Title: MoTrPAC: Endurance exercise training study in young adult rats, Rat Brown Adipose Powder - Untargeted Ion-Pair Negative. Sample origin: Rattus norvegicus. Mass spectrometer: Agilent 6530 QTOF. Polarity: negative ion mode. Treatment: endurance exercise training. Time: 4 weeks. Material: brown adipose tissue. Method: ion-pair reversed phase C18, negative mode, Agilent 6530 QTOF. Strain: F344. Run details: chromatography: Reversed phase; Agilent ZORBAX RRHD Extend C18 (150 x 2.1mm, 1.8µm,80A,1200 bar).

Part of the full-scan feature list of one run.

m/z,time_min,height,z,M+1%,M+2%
850.971,6.80,3.6e3,1,30,-
946.989,6.80,3.1e3,-,-,-
768.961,6.80,2.6e3,-,-,-
494.043,6.80,2.3e3,-,-,-
330.974,6.81,1.0e4,-,-,-
373.023,6.81,8.4e3,-,-,-
395.005,6.81,7.9e3,-,-,-
506.998,6.81,6.4e3,-,-,-
502.987,6.81,5.9e3,-,-,-
290.965,6.81,5.8e3,-,-,-
332.970,6.81,5.3e3,-,-,-
524.970,6.81,4.8e3,-,-,-
513.015,6.81,4.0e3,-,-,-
477.010,6.81,2.5e3,-,-,-
872.952,6.81,2.5e3,-,-,-
379.039,6.83,7.5e3,-,-,-
218.981,6.83,6.0e3,-,-,-
261.029,6.83,4.6e3,-,-,-
455.020,6.83,2.3e3,-,-,-
536.006,6.85,2.3e3,-,-,-
254.038,6.88,8.0e3,-,-,-
159.982,6.88,4.5e3,-,-,-
1095.950,6.88,3.0e3,-,-,-
433.888,6.88,2.6e3,-,-,-
1170.981,6.88,2.3e3,-,-,-
942.075,6.90,1.1e4,1,41,27
288.020,6.90,1.0e4,1,15,-
143.024,6.90,9.6e3,-,-,-
128.015,6.90,9.4e3,-,-,-
1040.036,6.90,5.8e3,-,-,-
1170.598,6.90,4.5e3,2,96,-
260.048,6.90,4.0e3,-,-,-
738.925,6.90,3.9e3,-,-,-
409.919,6.90,3.9e3,-,-,-
1084.606,6.90,3.8e3,2,106,-
210.056,6.90,3.8e3,-,-,-
1160.108,6.90,3.7e3,2,99,-
1073.613,6.90,3.1e3,1,101,-
1095.591,6.90,3.0e3,2,93,-
1103.574,6.90,2.9e3,2,77,-
